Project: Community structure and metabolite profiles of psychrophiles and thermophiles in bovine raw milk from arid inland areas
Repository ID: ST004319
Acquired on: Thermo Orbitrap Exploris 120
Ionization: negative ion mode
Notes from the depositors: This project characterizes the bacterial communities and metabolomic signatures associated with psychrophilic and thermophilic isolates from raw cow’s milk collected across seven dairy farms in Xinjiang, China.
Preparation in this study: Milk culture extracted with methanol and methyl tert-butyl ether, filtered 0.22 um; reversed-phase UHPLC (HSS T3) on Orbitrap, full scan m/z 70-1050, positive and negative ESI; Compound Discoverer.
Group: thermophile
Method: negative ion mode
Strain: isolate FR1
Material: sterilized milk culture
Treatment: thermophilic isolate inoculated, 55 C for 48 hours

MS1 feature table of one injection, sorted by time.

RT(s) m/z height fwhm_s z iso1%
46 791.140 8.9e4 1 - -
46 890.265 8.1e4 2 - -
46 166.018 5.7e4 3 - -
46 583.090 5.6e4 1 - -
46 760.240 5.6e4 3 2 65
46 655.103 5.5e4 2 - -
46 585.088 5.4e4 2 - -
46 679.214 5.1e4 3 - -
46 343.887 4.7e4 1 - -
46 176.850 3.5e4 1 - -
46 345.884 2.7e4 1 - -
47 513.115 2.2e5 2 1 19
47 353.146 2.2e5 4 - -
47 241.047 2.0e5 2 - -
47 873.276 1.9e5 3 1 38
47 480.104 1.5e5 2 - -
47 567.034 1.3e5 4 - -
47 130.051 6.1e4 4 - -
47 304.043 5.9e4 2 - -
47 199.073 5.7e4 2 - -
47 703.191 5.5e4 2 - -
47 702.219 5.4e4 3 2 71
47 164.003 3.0e4 1 - -
47 439.076 2.0e5 3 1 12
47 701.194 1.2e5 3 - -
47 455.072 1.2e5 2 - -
47 881.258 1.0e5 2 1 33
47 483.103 9.6e4 2 - -
47 827.216 9.3e4 2 1 31
47 765.152 6.9e4 1 - -
47 827.269 5.5e4 3 - -
47 763.153 5.1e4 2 - -
47 971.205 4.9e4 2 - -
47 529.091 4.8e4 2 - -
47 228.961 4.4e4 2 - -
47 615.146 3.6e4 1 - -
47 527.023 2.9e4 2 - -
47 173.010 2.8e4 3 - -
47 494.120 1.7e5 2 - -
47 474.148 1.4e5 3 - -
47 431.142 1.4e5 2 - -
47 470.153 1.2e5 4 - -
47 508.135 9.1e4 2 - -
47 656.158 7.6e4 2 2 99
47 201.089 7.4e4 4 - -
47 535.153 6.1e4 3 - -
47 537.115 6.1e4 2 - -
47 314.040 5.7e4 2 - -
47 733.119 4.2e4 2 - -
47 563.185 4.0e4 3 - -
47 495.141 3.8e4 1 - -
47 518.174 3.5e4 3 - -
47 262.987 3.0e4 2 - -
47 445.158 2.8e4 1 - -
48 746.224 2.6e5 2 1 28
48 104.036 1.8e5 3 - -
48 194.997 1.5e5 4 - -
48 133.992 1.1e5 3 - -
48 537.169 6.7e4 2 - -
48 297.244 6.7e4 5 - -
48 665.216 5.7e4 3 - -
48 485.098 5.0e4 2 - -
48 431.105 2.5e5 3 - -
48 503.163 1.5e5 3 1 27
48 446.153 1.4e5 2 - -
48 479.109 1.3e5 2 - -
48 253.040 1.3e5 3 - -
48 507.104 1.2e5 2 - -
48 827.719 4.8e4 1 2 60
48 199.098 3.5e4 5 - -
48 449.099 2.9e4 2 - -
48 146.962 2.5e4 5 - -
48 244.021 1.0e5 2 - -
48 232.120 8.9e4 3 - -
48 460.168 6.7e4 1 - -
48 115.040 6.2e4 3 - -
48 585.635 4.6e4 2 2 97
48 143.916 4.0e4 2 - -
48 507.158 3.7e4 3 - -
48 230.068 3.6e4 3 - -
48 171.103 3.5e4 7 - -
48 891.281 3.4e4 3 - -
48 306.120 2.9e4 3 - -
48 641.094 2.8e4 3 - -
48 590.196 2.6e4 2 - -
48 313.061 1.9e5 2 - -
48 585.133 1.4e5 2 1 31
48 455.090 1.2e5 2 - -
48 462.093 1.2e5 2 1 32
48 312.095 9.7e4 3 - -
48 845.280 8.2e4 2 - -
48 229.084 6.4e4 5 - -
48 157.051 5.6e4 5 - -
48 259.094 5.5e4 4 - -
48 164.987 5.5e4 2 - -
48 497.121 4.4e4 2 - -
48 439.041 3.9e4 2 - -
48 209.013 3.8e4 4 - -
49 846.224 1.8e5 2 1 39
49 226.831 1.3e5 1 - -
49 266.089 1.2e5 3 - -
49 246.078 1.1e5 2 - -
49 488.163 1.0e5 2 - -
49 229.018 8.9e4 2 - -
49 118.051 8.3e4 3 - -
49 846.725 7.4e4 2 2 97
49 519.158 5.9e4 4 - -
49 495.102 5.4e4 2 - -
49 157.062 4.0e4 3 - -
49 289.018 4.0e4 1 - -
49 176.994 3.9e4 4 - -
49 187.009 3.3e4 1 - -
49 178.052 2.6e4 55 - -
49 164.039 2.6e4 3 - -
49 216.854 2.6e4 3 - -
49 493.124 1.6e5 1 - -
49 343.090 8.2e4 1 - -
49 181.072 8.2e4 4 - -
49 745.228 7.0e4 2 - -
49 119.976 6.5e4 2 - -
49 537.024 5.9e4 3 - -
49 272.972 5.6e4 3 - -
49 517.073 5.0e4 3 - -
49 432.108 4.2e4 3 - -
49 283.265 3.9e4 115 - -
49 354.106 2.9e4 3 - -
49 337.151 2.0e5 2 1 19
49 318.059 1.7e5 1 - -
49 354.988 1.4e5 1 - -
49 278.982 1.4e5 2 - -
49 112.986 7.4e4 2 - -
49 306.969 6.8e4 2 - -
49 534.114 6.6e4 1 - -
49 471.059 6.3e4 1 - -
49 212.057 6.2e4 2 - -
49 533.174 5.9e4 2 - -
49 124.041 5.7e4 47 - -
49 505.597 5.5e4 1 - -
49 110.958 5.4e4 2 - -
49 457.051 5.0e4 2 - -
49 261.979 4.3e4 2 - -
49 192.060 3.8e4 2 - -
49 191.998 3.7e4 2 - -
49 263.018 2.4e4 2 - -
50 299.099 2.1e5 3 1 16
50 173.963 1.5e5 3 - -
50 171.067 1.3e5 2 - -
50 445.074 8.5e4 1 - -
50 206.104 8.4e4 3 - -
50 143.035 8.2e4 3 - -
50 293.069 8.0e4 2 - -
50 289.070 7.1e4 2 - -
50 330.069 6.9e4 2 - -
50 274.079 6.8e4 2 - -
50 329.085 6.7e4 2 - -
50 238.073 5.8e4 2 - -
50 399.132 5.4e4 2 - -
50 245.044 5.1e4 2 - -
50 251.078 4.7e4 2 - -
50 239.078 3.9e4 1 - -
50 170.046 3.7e4 2 - -
50 125.036 3.3e4 2 - -
50 361.095 3.1e4 2 - -
50 751.211 3.0e4 2 - -
50 347.996 2.9e4 1 - -
50 217.072 2.7e4 2 - -
50 197.057 2.7e4 2 - -
50 114.056 2.5e4 4 - -
50 256.060 2.3e5 2 - -
50 451.022 2.3e5 2 1 13
50 597.181 2.1e5 2 1 31
50 283.079 1.8e5 2 - -
50 353.110 1.7e5 2 - -
50 105.020 1.6e5 2 - -
50 515.210 1.4e5 1 - -
50 334.037 1.3e5 2 2 25
50 189.077 1.3e5 2 - -
50 247.060 1.2e5 2 - -
50 585.217 1.1e5 2 - -
50 253.094 1.1e5 3 - -
50 435.127 1.0e5 2 - -
50 211.083 9.7e4 3 - -
50 258.057 7.1e4 2 - -
50 533.083 6.8e4 2 - -
50 529.159 6.4e4 2 - -
50 137.025 6.1e4 2 - -
50 308.099 5.8e4 1 - -
50 158.987 5.1e4 2 - -
50 283.031 4.9e4 2 - -
50 501.104 4.2e4 1 - -
50 316.089 4.2e4 1 - -
50 302.065 4.1e4 1 - -
50 303.050 4.0e4 2 - -
50 357.116 3.7e4 2 - -
50 271.094 3.6e4 2 - -
50 401.131 3.5e4 3 - -
50 186.078 3.3e4 5 - -
50 390.985 2.8e4 2 - -
50 301.034 2.7e4 2 - -
50 544.189 2.5e4 1 - -
50 327.001 2.2e5 2 1 17
50 523.091 1.6e5 2 1 23
50 187.062 1.0e5 3 - -
50 447.137 7.9e4 2 - -
50 209.067 7.4e4 4 - -
50 334.056 5.5e4 2 - -
50 183.975 5.1e4 2 - -
50 309.101 4.5e4 2 - -
50 394.136 4.3e4 2 - -
50 477.085 3.6e4 2 - -
50 591.079 3.5e4 1 - -
50 388.985 3.4e4 2 - -
50 220.083 3.2e4 2 - -
50 258.983 3.2e4 2 - -
50 343.044 3.0e4 2 - -
50 269.213 2.9e4 37 - -
50 385.100 2.8e4 4 - -
50 409.097 2.8e4 3 - -
51 173.094 2.3e5 2 1 10
51 188.093 1.7e5 4 - -
51 163.995 1.5e5 2 - -
51 189.058 9.8e4 2 - -
51 290.998 8.6e4 4 - -
51 274.094 7.0e4 2 - -
51 202.109 6.3e4 3 - -
51 117.929 5.5e4 3 - -
51 278.094 5.4e4 2 - -
51 205.053 4.9e4 2 - -
51 127.040 4.9e4 2 - -
51 337.096 4.3e4 2 - -
51 336.016 4.0e4 1 - -
51 223.083 3.8e4 2 - -
51 613.060 3.5e4 1 - -
51 246.036 3.0e4 2 - -
51 545.073 3.0e4 1 - -
51 177.077 3.0e4 2 - -
51 125.025 2.9e4 9 - -
51 381.122 2.9e4 2 - -
51 429.137 2.6e4 2 - -
51 147.067 2.0e5 2 - -
51 348.983 1.4e5 2 - -
51 351.111 1.1e5 2 - -
51 176.003 1.1e5 2 - -
51 269.089 9.1e4 2 - -
51 196.973 8.3e4 4 - -
51 117.056 8.1e4 2 - -
51 191.966 7.3e4 2 - -
51 307.085 6.7e4 1 - -
51 247.100 4.5e4 2 - -
51 195.906 3.6e4 3 - -
51 188.971 3.6e4 2 - -
51 188.062 3.2e4 1 - -
51 146.966 3.2e4 2 - -
51 118.981 3.0e4 2 - -
51 462.906 5.4e4 9 - -
51 187.109 4.0e4 4 - -
51 191.074 2.7e5 2 - -
51 159.067 1.0e5 2 - -
51 221.083 8.2e4 3 - -
51 345.131 7.9e4 3 - -
51 126.953 7.9e4 2 - -
51 190.077 7.5e4 2 - -
51 219.088 3.5e4 2 - -
51 181.996 3.3e4 1 - -
51 528.878 2.8e4 10 - -
51 596.866 2.8e4 7 - -
52 285.110 2.1e5 3 1 11
52 141.020 3.0e4 3 - -
52 144.067 1.1e5 3 - -
52 116.072 9.7e4 4 - -
52 429.121 8.2e4 2 - -
52 275.076 5.9e4 2 - -
52 231.125 2.6e4 3 - -
52 428.125 2.6e4 1 - -
52 215.093 2.5e4 3 - -
52 250.130 2.5e4 1 - -
52 168.997 2.6e5 2 2 20
52 168.979 1.6e5 3 2 27
52 732.794 9.5e4 3 2 60
52 257.050 8.0e4 2 - -
52 171.982 7.1e4 2 - -
52 325.007 6.5e4 2 - -
52 251.079 5.8e4 2 - -
52 291.007 5.7e4 2 - -
52 150.491 5.1e4 2 - -
52 218.104 5.1e4 3 - -
52 185.082 4.7e4 3 - -
52 530.894 4.3e4 8 - -
52 346.967 4.3e4 5 - -
52 557.284 4.1e4 2 - -
52 234.985 3.9e4 1 - -
52 312.986 3.7e4 2 - -
52 289.141 3.3e4 3 - -
52 601.310 3.1e4 3 - -
52 709.792 3.0e4 3 - -
52 876.344 3.0e4 3 2 60
52 130.999 2.7e4 4 - -
53 195.004 2.7e5 1 - -
53 156.997 2.6e5 2 2 14
53 315.001 2.4e5 2 1 14
53 322.968 2.4e5 2 1 17
53 265.999 2.0e5 2 2 35
53 167.989 1.9e5 2 2 11
53 190.329 1.9e5 2 3 24
53 416.934 1.9e5 2 1 21
53 246.000 1.8e5 2 - -
53 834.334 1.6e5 3 2 75
53 536.206 1.5e5 2 1 27
53 366.957 1.5e5 2 1 15
53 339.167 1.4e5 2 - -
53 285.007 1.4e5 2 2 41
53 227.104 1.3e5 2 - -
53 296.988 1.2e5 2 2 32
53 340.980 1.2e5 2 1 15
53 286.014 1.1e5 2 2 45
53 388.939 9.9e4 2 - -
53 376.939 9.9e4 2 - -
53 855.339 9.1e4 2 2 94
53 390.025 8.5e4 2 2 45
53 518.196 7.4e4 2 - -
53 383.017 7.1e4 2 2 63
53 390.955 7.1e4 2 - -
53 364.920 7.0e4 2 - -
53 484.922 6.8e4 2 - -
53 170.985 6.5e4 2 - -
53 170.967 6.4e4 2 - -
53 243.125 6.2e4 3 - -
53 150.987 6.0e4 2 - -
53 205.109 5.9e4 2 - -
53 363.128 5.8e4 2 - -
53 304.980 5.7e4 2 - -
53 279.007 5.7e4 2 - -
53 469.231 5.7e4 2 - -
53 151.027 5.6e4 3 - -
53 310.970 5.5e4 2 - -
53 135.032 5.4e4 3 - -
53 425.204 5.4e4 3 - -
53 293.004 5.4e4 2 - -
53 201.114 5.4e4 3 - -
53 210.978 5.2e4 1 - -
53 291.996 5.0e4 1 - -
53 319.102 5.0e4 2 - -
53 843.338 4.9e4 2 1 52
53 283.039 4.8e4 2 - -
53 143.483 4.5e4 2 - -
53 547.022 4.5e4 2 - -
53 535.210 4.4e4 2 - -
53 341.016 4.4e4 2 - -
53 255.099 4.3e4 3 - -
53 208.942 4.3e4 1 - -
53 248.055 4.3e4 2 - -
53 255.008 4.2e4 2 - -
53 448.993 4.2e4 2 - -
53 155.989 4.0e4 2 - -
53 281.013 3.9e4 2 - -
53 389.973 3.9e4 2 - -
53 362.961 3.7e4 2 - -
53 885.350 3.7e4 2 - -
53 222.078 3.6e4 2 - -
53 235.119 3.6e4 1 - -
53 552.910 3.5e4 2 - -
53 217.109 3.5e4 5 - -
53 753.799 3.4e4 2 2 74
53 485.225 3.3e4 3 - -
53 143.979 3.3e4 2 - -
53 171.003 3.2e4 2 - -
53 271.065 3.2e4 2 - -
53 189.669 3.1e4 2 - -
53 208.062 3.1e4 3 - -
53 524.915 2.9e4 2 - -
53 259.681 2.8e4 3 - -
53 361.119 2.7e4 1 - -
53 444.927 2.7e4 2 - -
53 266.997 2.6e4 2 - -
53 318.996 2.6e4 2 - -
53 339.001 2.5e4 2 - -
53 180.067 1.5e5 2 - -
53 111.020 1.3e5 4 - -
53 283.998 1.2e5 2 2 30
53 325.097 1.1e5 2 - -
53 336.985 9.9e4 2 - -
53 158.083 9.5e4 3 - -
53 383.193 8.6e4 2 - -
53 558.889 7.6e4 5 - -
53 100.946 7.3e4 2 - -
53 889.345 6.8e4 3 1 61
53 300.183 6.6e4 2 - -
53 292.039 6.0e4 1 - -
53 397.173 5.9e4 3 - -
53 323.082 5.5e4 2 - -
53 381.178 4.9e4 3 - -
53 330.982 4.8e4 1 - -
53 513.257 4.7e4 3 - -
53 550.222 4.3e4 1 - -
53 177.013 4.2e4 2 - -
53 176.994 4.1e4 2 - -
53 456.927 4.0e4 2 - -
53 243.063 3.9e4 3 - -
53 220.073 3.7e4 2 - -
53 277.000 3.7e4 2 - -
